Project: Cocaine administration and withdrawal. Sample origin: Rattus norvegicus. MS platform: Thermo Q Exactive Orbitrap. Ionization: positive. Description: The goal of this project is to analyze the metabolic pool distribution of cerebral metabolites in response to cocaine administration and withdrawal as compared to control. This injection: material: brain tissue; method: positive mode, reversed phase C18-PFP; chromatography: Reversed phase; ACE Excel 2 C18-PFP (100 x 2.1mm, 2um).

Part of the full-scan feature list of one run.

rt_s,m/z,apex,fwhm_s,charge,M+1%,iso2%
32,146.2,9.8e5,4,-,-,-
33,218.8,1.4e6,4,-,-,-
33,138.0,3.9e5,4,-,-,-
33,121.1,1.9e5,4,-,-,-
33,304.7,1.6e5,3,1,34,-
33,136.9,1.8e6,4,-,-,-
33,164.8,9.2e5,4,-,-,-
33,133.0,4.8e5,4,1,17,24
33,232.8,4.4e5,4,-,-,-
33,220.9,4.0e5,4,1,23,-
33,166.1,2.8e5,4,-,-,-
33,149.0,1.7e5,4,-,-,-
34,150.9,3.3e6,4,1,16,17
34,105.1,1.3e6,4,1,14,-
34,122.9,7.0e6,4,1,15,13
34,103.3,1.1e6,3,1,12,-
34,138.9,6.7e5,4,1,6,-
34,119.0,6.3e5,4,-,-,-
34,166.9,5.7e5,4,-,-,-
34,89.2,4.3e5,3,-,-,-
34,219.9,4.0e5,4,-,-,-
34,234.8,2.6e5,4,1,21,19
34,178.9,2.6e5,4,-,-,-
34,233.9,2.0e5,4,-,-,-
35,147.2,4.6e6,2,1,8,-
37,185.2,2.9e5,3,-,-,-
38,107.1,5.6e5,3,1,4,15
38,169.0,5.3e5,3,-,-,-
38,191.0,5.1e5,3,1,6,15
38,207.0,3.9e5,3,-,-,-
38,274.9,2.3e5,3,-,-,-
38,258.9,2.2e5,2,-,-,-
38,342.8,2.2e5,2,-,-,-
38,494.7,1.9e5,1,-,-,-
38,358.8,1.8e5,2,-,-,-
38,291.0,1.8e5,2,-,-,-
38,578.7,1.8e5,2,1,39,-
38,426.8,1.6e5,2,-,-,-
38,510.7,1.6e5,2,1,18,-
38,194.1,3.5e5,3,-,-,-
